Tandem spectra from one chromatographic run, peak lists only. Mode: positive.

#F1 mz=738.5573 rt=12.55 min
abundant | 361.2803
less abundant | 378.2842 293.2909 184.0762 203.1830 269.2337 362.2852 601.5355 119.0877 189.1674 129.0784 147.1251 379.2874 121.1045 95.0874 597.5417 146.9839
low abundance | 191.1859

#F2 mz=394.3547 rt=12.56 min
abundant | 394.3553
less abundant | 134.0988 323.2592 265.2741
low abundance | 184.0753 173.0144 169.0560 184.9932 132.1029 150.0300 199.0265 322.2597 156.0149 336.1919 140.9817 377.2206 239.1647 288.1468

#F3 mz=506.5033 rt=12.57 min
abundant | 250.2580
less abundant | 251.2598 268.2697 238.2583 264.2754
low abundance | 236.2426 121.1064 95.0875 100.0445 114.0938 314.1958 165.1654 184.0792 270.2494 252.3195 265.2784 418.1720 110.1077

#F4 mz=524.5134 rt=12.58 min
abundant | 250.2580
less abundant | 251.2601 268.2691 264.2739 238.2576
low abundance | 506.5017 236.2414 282.2850 269.2722 265.2762 239.2625 252.2694 256.2694

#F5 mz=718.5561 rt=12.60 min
abundant | 184.0780 577.5322
less abundant | 578.5331
low abundance | 579.5416 185.0813 239.2426 339.2966 308.3028 265.2608 340.3033 95.0829 580.5352 575.5098 313.2780 716.5692 577.6180 151.1528 149.1350

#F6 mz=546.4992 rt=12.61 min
abundant | 546.4975
less abundant | 375.2289 221.0942 184.0775 264.2715 478.3447 111.0825 313.2575 489.4421 364.1795 445.2809 391.2372 534.1082
low abundance | 247.2065 322.9930 445.3743 125.0979 431.3575

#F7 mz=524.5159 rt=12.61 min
abundant | 250.2590
less abundant | 268.2694 238.2601 264.2731 251.2611
low abundance | 265.2786 269.2701 236.2452 506.5026 239.2635 256.2694 225.2486 121.1073 252.2684 135.1201

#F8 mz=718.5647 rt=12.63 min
abundant | 577.5399 184.0799 578.5443
less abundant | 239.2445 579.5471 265.2625
low abundance | 313.2827 95.0902 282.2851 125.0066 308.3056 135.1219 185.0820 121.1045 123.1195 109.1057 577.6745 580.5439

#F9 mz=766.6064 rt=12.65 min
abundant | 184.0811
less abundant | 627.5615 185.0845
low abundance | 766.6070 628.5646 125.0045 585.5085 387.3065 563.5323 341.3167 339.3022

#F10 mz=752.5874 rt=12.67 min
abundant | 361.2880 387.3034 184.0800 390.2941 363.3022
less abundant | 388.3126 359.2757 161.1346 612.5682 186.0860 145.1089 157.1062 122.1077 187.1562 121.1059 203.1863 364.2883 615.5508

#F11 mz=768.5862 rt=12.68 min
abundant | 184.0805 627.5594
less abundant | 341.3196 628.5641
low abundance | 342.3220 203.1876 629.5657 185.0849 766.6022 125.0031 330.2923 146.9874 186.0849 388.3068 331.2949 93.0747 310.3255 269.2428

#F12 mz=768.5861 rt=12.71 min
abundant | 184.0802 627.5616 341.3191 628.5630
less abundant | 342.3221 203.1879 267.2794
low abundance | 629.5645 185.0847 330.2911 119.0884 131.0885 361.2862 105.0738 109.1047 269.2376 766.6022 171.1236

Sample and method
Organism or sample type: Homo sapiens
Mass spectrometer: maXis
Study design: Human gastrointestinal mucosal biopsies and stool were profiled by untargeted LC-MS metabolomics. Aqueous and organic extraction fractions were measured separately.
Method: organic extract, maXis
Material: gastrointestinal mucosal biopsy or stool
Dataset: Human dataset
